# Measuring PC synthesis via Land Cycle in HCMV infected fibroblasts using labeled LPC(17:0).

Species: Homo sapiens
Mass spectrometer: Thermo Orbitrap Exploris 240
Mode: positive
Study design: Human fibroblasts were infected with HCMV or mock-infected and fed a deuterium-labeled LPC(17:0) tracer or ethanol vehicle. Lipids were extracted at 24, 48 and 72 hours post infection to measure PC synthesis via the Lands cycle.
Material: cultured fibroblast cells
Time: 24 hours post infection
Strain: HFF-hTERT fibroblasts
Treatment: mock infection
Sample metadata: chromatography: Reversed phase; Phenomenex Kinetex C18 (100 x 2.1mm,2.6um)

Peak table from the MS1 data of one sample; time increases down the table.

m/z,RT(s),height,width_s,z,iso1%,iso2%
821.7790,742,7.7e4,8,-,-,-
803.5467,742,7.7e4,4,-,-,-
602.4473,742,7.4e4,21,-,-,-
820.7751,742,7.4e4,11,-,-,-
558.4212,742,6.8e4,64,-,-,-
257.2265,742,6.7e4,4,-,-,-
718.5324,742,6.1e4,21,-,-,-
741.5767,743,2.8e5,5,1,53,-
1974.7845,743,2.7e5,4,1,142,108
949.7443,743,1.6e5,6,1,74,-
1970.8360,743,1.3e5,3,-,-,-
1034.9107,743,1.2e5,6,-,-,-
1340.1640,743,1.1e5,3,1,96,-
1302.2059,743,1.1e5,4,-,-,-
243.2107,743,8.3e4,3,-,-,-
701.2529,743,7.2e4,13,-,-,-
899.7372,743,7.2e4,8,-,-,-
578.5226,743,6.4e4,11,-,-,-
926.8168,743,6.2e5,14,1,84,-
843.8170,743,4.4e5,4,1,60,17
1532.3574,743,3.5e5,5,1,109,59
1403.3277,743,2.8e5,4,1,65,36
927.9104,743,2.6e5,5,1,81,-
1494.3403,743,1.5e5,3,1,120,73
1063.8665,743,1.3e5,6,-,-,-
682.6496,743,1.1e5,4,-,-,-
560.4788,743,1.0e5,18,-,-,-
603.5347,743,9.0e4,12,-,-,-
758.5680,743,7.9e4,6,-,-,-
651.6076,743,7.9e4,4,-,-,-
908.8592,744,7.4e5,10,1,69,24
880.8312,744,3.1e5,6,-,-,-
676.5993,744,1.2e5,6,-,-,-
859.7159,744,9.0e4,4,-,-,-
223.0637,744,5.8e4,52,-,-,-
914.8167,744,6.6e5,13,1,68,-
843.7412,744,6.5e5,5,1,64,23
706.6492,744,1.9e5,4,1,59,-
932.7760,744,1.2e5,9,-,-,-
565.5191,744,1.1e5,7,-,-,-
1558.3732,744,9.5e4,3,1,102,-
760.5848,745,1.4e5,3,-,-,-
944.8636,746,7.7e5,6,1,66,-
1010.9104,746,3.3e5,14,1,72,-
931.7721,746,1.5e5,12,-,-,-
919.7724,746,1.4e5,13,1,76,-
828.7588,746,1.3e5,4,1,57,-
1313.1936,746,9.3e4,4,-,-,-
846.7902,746,9.0e4,10,-,-,-
998.9103,747,3.7e5,13,1,75,-
923.7461,747,2.5e5,6,1,72,-
744.6654,747,1.8e5,6,-,-,-
892.8679,747,1.1e5,6,1,89,-
975.7598,747,1.1e5,4,1,68,-
913.8066,747,8.1e4,9,-,-,-
749.6208,747,7.9e4,6,-,-,-
750.6236,747,6.2e4,3,-,-,-
574.3161,747,5.8e4,14,-,-,-
225.1962,748,6.3e4,5,-,-,-
813.7311,748,6.3e4,6,-,-,-
912.8830,748,1.5e5,4,-,-,-
745.6688,748,1.5e5,5,-,-,-
890.7610,748,7.0e4,3,-,-,-
906.8493,749,7.4e5,6,-,-,-
939.9101,749,3.5e5,6,1,63,-
952.8325,749,3.1e5,8,1,63,-
991.9418,749,2.4e5,7,1,59,-
911.8788,749,1.6e5,7,-,-,-
1036.9260,749,1.5e5,6,1,66,35
808.7758,749,1.3e5,8,1,69,-
489.4152,749,5.8e4,22,-,-,-
764.7284,750,2.1e5,5,1,61,-
937.7442,750,1.5e5,6,1,42,-
1022.9107,750,7.4e4,18,-,-,-
976.8316,750,7.1e4,21,-,-,-
538.1628,750,6.9e4,26,-,-,-
1004.9452,750,6.2e4,8,-,-,-
885.7311,750,2.6e5,6,1,57,26
736.6969,750,1.5e5,6,1,52,-
494.4109,750,1.1e5,11,-,-,-
715.5790,750,9.1e4,4,-,-,-
1546.3730,750,8.1e4,4,1,80,-
901.7255,750,5.9e4,14,-,-,-
721.6609,751,6.0e4,4,-,-,-
903.7414,751,9.3e4,24,-,-,-
1003.9426,751,8.3e4,9,-,-,-
939.8215,751,6.1e4,3,-,-,-
467.2210,751,5.7e4,54,-,-,-
661.5895,752,5.5e5,9,1,43,13
932.8640,752,4.6e5,8,1,74,-
940.8324,752,3.2e5,7,1,71,-
740.7279,752,2.3e5,9,1,65,18
834.7906,752,2.0e5,9,-,-,-
1024.9262,752,1.8e5,4,1,67,-
688.6084,752,1.7e5,9,-,-,-
918.8840,752,1.6e5,9,1,71,-
656.6336,752,8.1e4,4,1,48,-
945.7884,752,7.7e4,7,1,60,-
383.3673,752,7.0e4,7,-,-,-
1052.8654,752,6.7e4,21,-,-,-
906.2593,752,6.5e4,37,-,-,-
957.7875,752,6.5e4,8,-,-,-
912.7499,753,1.3e5,6,1,51,-
1795.4868,753,9.6e4,4,1,103,103
968.7701,753,8.6e4,14,-,-,-
1053.8670,753,7.7e4,7,-,-,-
209.2012,753,6.7e4,58,-,-,-
839.7464,753,9.4e4,8,1,62,-
835.7940,754,1.3e5,8,1,32,-
911.7468,755,1.5e5,7,-,-,-
770.6807,755,1.4e5,5,1,63,-
854.7754,755,1.0e5,2,1,50,-
796.7751,755,8.9e4,4,1,62,-
676.6085,755,5.7e4,3,-,-,-
880.8673,755,7.4e4,4,1,86,-
857.8324,756,7.7e5,5,1,59,19
941.9264,756,5.2e5,5,1,70,21
862.7873,756,1.9e5,5,1,79,-
927.9108,756,1.4e5,4,1,63,-
899.8797,756,7.0e4,3,-,-,-
963.7602,756,6.4e4,5,-,-,-
775.6362,756,5.6e4,4,-,-,-
907.2599,756,5.6e4,40,-,-,-
687.6051,756,2.9e5,9,-,-,-
682.6497,756,2.2e5,8,1,54,13
894.8487,757,7.8e5,4,-,-,-
766.7436,757,2.7e5,9,1,50,-
873.7310,757,2.7e5,4,1,61,24
565.5192,757,1.2e5,6,1,47,-
925.7448,757,1.2e5,4,1,80,-
1012.9262,758,5.1e5,11,1,67,32
933.7879,758,1.9e5,13,1,75,-
978.8482,758,1.1e5,11,1,82,-
1017.9577,758,7.6e4,7,1,59,-
969.7739,759,6.8e4,14,-,-,-
720.6655,760,6.6e5,5,1,57,18
804.7591,760,6.2e5,5,1,66,16
725.6207,760,3.8e5,5,1,51,-
921.7883,760,2.8e5,8,1,71,25
827.7463,760,1.3e5,7,1,54,-
860.8064,760,1.1e5,7,1,69,-
1317.1148,760,9.1e4,12,1,73,74
790.7432,760,8.7e4,4,1,76,-
944.9008,760,7.4e4,7,1,76,-
904.7449,760,5.8e4,9,-,-,-
1000.9262,760,7.9e5,7,1,80,32
920.8638,760,7.4e5,5,1,86,-
888.8034,760,3.7e5,4,1,54,-
953.9269,760,2.6e5,3,1,63,-
822.7908,760,2.4e5,7,1,54,16
906.8839,760,2.3e5,7,1,75,16
1005.9579,760,1.3e5,6,1,86,-
925.8947,760,1.3e5,4,1,58,-
966.8479,760,8.3e4,12,1,74,-
713.6482,760,5.8e4,21,-,-,-
899.7468,761,2.4e5,5,1,58,21
951.7593,761,1.0e5,6,1,62,-
955.8512,763,1.8e5,11,-,-,-
708.6657,764,6.1e4,5,-,-,-
1038.9422,765,1.4e5,9,1,87,-
959.8038,765,6.8e4,8,-,-,-
993.9575,766,2.6e5,7,1,72,25
925.7617,766,1.4e5,6,1,60,36
746.6810,766,1.2e5,6,1,64,-
754.7437,767,4.5e5,4,1,65,19
946.8792,767,3.8e5,6,1,71,-
954.8481,767,2.5e5,11,-,-,-
848.8068,767,2.5e5,9,1,68,19
932.9005,767,1.9e5,9,1,74,-
853.7625,767,1.3e5,9,1,59,-
914.8186,767,1.2e5,8,1,68,-
830.7752,767,1.0e5,6,1,59,-
1328.2215,767,9.5e4,3,1,111,-
1872.4996,767,6.1e4,3,-,-,-
909.8653,767,5.7e5,8,1,59,18
670.6494,767,2.3e5,5,1,51,-
894.8831,767,1.3e5,4,-,-,-
740.7279,767,9.5e4,5,1,57,-
1027.9451,767,8.6e4,13,-,-,-
815.7464,767,6.6e4,4,1,76,-
871.8481,768,5.1e5,5,1,63,24
810.7909,768,1.4e5,4,1,61,-
955.9423,768,3.3e5,5,1,71,28
923.8824,768,1.8e5,6,-,-,-
887.7462,768,1.7e5,5,1,63,-
941.9269,768,7.6e4,5,1,75,-
908.8643,769,5.3e5,5,-,-,-
579.5346,769,1.1e5,6,1,48,-
895.8872,769,9.3e4,5,-,-,-
939.7603,769,6.8e4,5,1,88,-
429.0888,770,9.4e4,28,-,-,-
696.6655,770,7.9e5,5,1,59,15
942.8482,770,2.4e5,10,1,63,-
766.7433,770,1.5e5,5,1,53,-
738.7125,770,1.1e5,4,1,44,-
1026.9416,770,1.0e5,14,-,-,-
717.5949,770,9.7e4,4,1,41,-
947.8037,770,6.1e4,11,-,-,-
936.8075,771,1.6e5,8,1,45,-
899.8708,772,5.9e4,5,-,-,-
841.7621,773,2.2e5,8,1,63,-
935.8038,773,2.1e5,9,-,-,-
777.6526,773,6.3e4,4,-,-,-
897.7894,774,4.4e5,6,-,-,-
836.8066,774,4.2e5,8,1,66,17
897.8640,774,2.4e5,6,1,69,-
772.6972,774,1.1e5,4,1,70,-
913.7624,774,6.4e4,5,1,65,-
1014.9420,775,6.3e5,9,1,80,34
920.9004,775,5.0e5,7,1,80,15
934.8791,775,3.1e5,6,1,80,-
981.9575,775,2.3e5,4,1,68,20
980.8638,775,2.1e5,11,-,-,-
906.8849,775,1.6e5,5,1,75,-
1345.1461,775,1.4e5,11,1,79,-
968.8637,775,1.3e5,6,1,69,-
856.7908,775,1.2e5,4,1,68,-
973.8985,775,1.1e5,10,-,-,-
750.5588,775,9.7e4,4,-,-,-
874.8224,775,7.8e4,12,1,66,-
1002.9419,777,6.1e5,7,1,69,30
946.9162,777,3.4e5,9,1,65,-
862.8222,777,3.1e5,8,1,69,19
867.7784,777,1.6e5,8,-,-,-
1007.9732,777,1.5e5,6,1,67,-
1429.2409,777,8.5e4,9,-,-,-
1431.2527,777,5.6e4,19,-,-,-
918.8485,777,7.1e5,8,1,74,24
806.7749,777,2.6e5,5,1,72,22
727.6365,777,1.9e5,6,1,59,19
722.6815,778,3.0e5,5,1,57,12
923.8043,778,1.7e5,6,1,75,22
908.9002,780,4.0e5,4,1,69,26
956.8640,780,3.6e5,13,1,70,-
923.8809,780,2.8e5,9,1,41,-
824.8066,780,2.8e5,4,1,65,17
1040.9579,780,2.1e5,9,1,83,-
969.9578,780,1.7e5,4,1,52,-
885.8639,780,1.5e5,5,1,56,-
894.8854,780,1.0e5,4,1,59,-
868.7814,780,8.5e4,8,1,32,-
1430.2436,780,7.6e4,8,-,-,-
948.9263,780,6.1e4,8,-,-,-
1005.9538,780,5.8e4,8,-,-,-
829.7618,780,1.7e5,4,1,61,-
952.9184,780,1.2e5,5,-,-,-
961.8194,780,8.8e4,7,1,67,-
885.7882,781,6.3e5,5,1,65,19
901.7625,781,7.4e4,4,1,48,-
922.8789,782,2.2e5,6,-,-,-
944.8639,783,2.5e5,10,1,66,-
949.8204,783,6.4e4,9,1,60,-
934.9159,784,4.3e5,7,1,60,18
850.8222,784,4.2e5,6,1,60,16
855.7774,784,2.3e5,7,1,68,19
1028.9576,784,1.5e5,9,1,77,37
949.8973,784,1.1e5,9,-,-,-
1348.1644,784,7.2e4,18,-,-,-
794.7752,784,5.9e4,4,-,-,-
911.8039,785,2.8e5,6,1,70,21
992.9491,785,2.2e5,6,1,27,-
715.6367,785,7.1e4,4,-,-,-
909.8612,785,6.6e4,8,-,-,-
911.8791,785,6.3e4,7,1,65,-
753.6521,786,2.1e5,5,1,62,22
990.9422,787,7.7e5,6,1,70,-
748.6970,787,4.0e5,5,1,59,15
976.9261,787,1.6e5,8,-,-,-
920.9009,787,9.4e4,8,-,-,-
818.7746,787,7.2e4,5,1,63,-
832.7907,787,3.4e5,5,1,65,21
948.8940,787,1.2e5,8,-,-,-
1347.1580,788,9.8e4,18,-,-,-
961.9353,788,8.2e4,7,-,-,-
1017.9611,789,2.8e5,8,-,-,-
876.8383,789,1.1e5,9,-,-,-
971.8825,789,7.1e4,11,-,-,-
881.7937,789,5.6e4,9,1,71,-
932.8641,790,5.6e5,8,1,69,28
1016.9578,790,3.8e5,8,-,-,-
937.8199,790,1.7e5,8,1,64,24
877.8409,790,7.2e4,9,-,-,-
1018.9646,791,1.1e5,8,-,-,-
960.9325,791,1.0e5,8,-,-,-
838.8222,792,4.0e5,4,1,59,20
843.7777,792,2.2e5,5,1,75,24
970.8794,792,9.7e4,11,-,-,-
922.9157,793,5.0e5,4,1,62,21
894.8489,793,4.7e5,4,1,60,23
978.9424,793,4.0e5,4,1,70,29
858.8064,793,1.4e5,5,1,61,-
908.9005,793,8.9e4,5,1,72,-
880.8694,793,5.5e4,4,1,63,-
774.7126,794,1.5e5,6,1,62,21
779.6676,794,8.1e4,5,1,68,-
1044.9814,794,5.9e4,8,-,-,-
897.7732,795,1.1e5,256,-,-,-
782.7741,795,6.6e4,4,-,-,-
963.8354,796,7.1e4,8,1,82,-
703.6366,796,6.7e4,5,1,62,-
958.8794,796,3.7e5,10,1,69,-
1042.9736,796,1.9e5,8,1,82,-
948.9314,797,3.1e5,6,1,69,19
864.8379,797,2.8e5,5,1,68,-
920.8648,797,2.1e5,6,1,68,30
869.7933,797,1.3e5,6,1,73,21
1004.9582,797,1.5e5,6,1,81,46
1373.1772,797,1.0e5,20,1,92,-
808.7907,798,4.2e5,5,1,59,16
729.6522,798,3.6e5,5,1,48,15
724.6969,798,3.5e5,5,1,58,18
369.3516,798,2.8e5,6,1,35,-
1054.7977,798,6.1e4,4,2,141,-
794.7748,799,7.0e4,6,1,61,-
1030.9738,801,1.1e5,8,1,75,30
946.8798,802,1.8e5,8,1,76,-
974.9480,802,9.4e4,7,1,71,-
978.9422,804,3.8e5,4,1,55,26
936.9315,804,3.3e5,4,1,68,28
852.8377,804,2.5e5,4,1,59,18
834.8060,804,2.4e5,5,1,62,22
750.7125,804,2.1e5,6,1,57,15
950.9107,804,2.1e5,4,1,69,21
1375.1907,804,1.5e5,10,1,77,-
964.9259,804,1.3e5,4,-,-,-
973.8990,804,1.0e5,8,-,-,-
857.7931,804,1.0e5,4,1,55,-
1068.9897,804,9.8e4,7,1,66,-
890.8534,804,8.5e4,8,1,71,-
922.9164,804,8.3e4,4,1,72,-
1457.2710,804,7.3e4,3,-,-,-
913.8195,805,3.3e5,5,1,73,25
755.6678,805,1.5e5,6,1,72,-
972.8956,807,1.2e5,11,-,-,-
1018.9742,808,2.0e5,6,1,67,26
962.9480,808,1.2e5,7,1,67,-
1092.3069,808,1.1e5,3,2,77,-
1056.9896,808,8.0e4,6,1,79,-
940.8353,808,5.6e4,11,1,49,-
934.8799,809,2.5e5,9,1,80,-
878.8541,809,7.3e4,8,1,75,-
960.8951,813,4.5e5,9,1,71,-
860.8219,813,4.2e5,4,1,61,20
776.7282,813,3.8e5,5,1,59,18
1044.9894,813,2.9e5,6,1,72,29
781.6832,813,2.1e5,4,1,72,16
846.8062,813,6.6e4,4,1,69,-
1485.3025,813,6.4e4,3,-,-,-
988.9638,813,5.9e4,7,1,69,-
965.8511,813,6.9e4,7,1,90,53
922.8809,816,7.1e4,8,1,70,-
950.9470,816,7.0e4,4,1,73,-
987.9140,818,2.1e5,10,-,-,-
1071.0049,818,1.2e5,7,1,89,30
866.8539,818,7.1e4,5,1,60,-
1129.3153,818,9.4e4,4,2,122,-
1401.2090,818,8.0e4,16,1,99,-
948.8956,818,7.5e4,6,-,-,-
1032.9894,818,5.5e4,6,1,69,-
892.8686,819,5.7e4,6,-,-,-
949.8992,820,6.1e4,5,-,-,-
922.8567,821,9.8e4,4,1,63,-
1006.9513,822,6.4e4,4,1,72,-
1059.0038,824,5.7e4,6,1,86,52
752.7281,825,7.7e5,4,1,57,16
757.6835,825,7.2e5,4,1,58,15
369.3516,825,4.1e5,4,1,30,6
822.8063,825,1.6e5,4,1,54,20
948.8713,825,1.3e5,5,1,90,26
974.9111,825,1.2e5,7,1,60,-
1032.9668,825,7.7e4,5,-,-,-
773.6571,825,6.3e4,4,1,69,-
1033.9701,825,8.6e4,4,-,-,-
1403.2214,825,8.2e4,13,1,84,36
794.7749,825,8.0e4,5,1,65,-
936.8956,827,9.3e4,8,-,-,-
862.8374,829,1.9e5,6,1,66,26
783.6995,829,1.4e5,6,1,79,-
937.8991,829,5.6e4,8,-,-,-
778.7438,830,1.8e5,6,1,70,24
962.9100,831,1.8e5,7,1,57,-
1047.0048,832,1.0e5,5,1,73,-
1203.8337,835,7.3e4,5,2,145,-
988.9254,836,1.8e5,10,1,71,-
1073.0210,836,1.0e5,6,1,81,32
850.8374,836,6.1e4,5,1,56,-
1429.2398,838,7.2e4,17,-,-,-
1014.9419,839,5.7e4,7,1,80,44
1431.2524,844,5.9e4,8,-,-,-
754.7429,848,6.3e4,5,1,71,-
838.8375,848,1.0e5,5,1,76,40
369.3517,849,2.5e5,5,1,32,-
759.6992,849,1.2e5,5,1,48,-
964.9260,849,5.8e4,6,1,73,-
850.8378,850,9.3e4,5,1,70,-
864.8532,850,5.0e5,4,1,72,21
780.7594,850,4.4e5,4,1,64,16
785.7146,850,3.3e5,5,1,66,18
1277.8527,850,8.1e4,6,1,96,-
822.8065,850,6.9e4,6,-,-,-
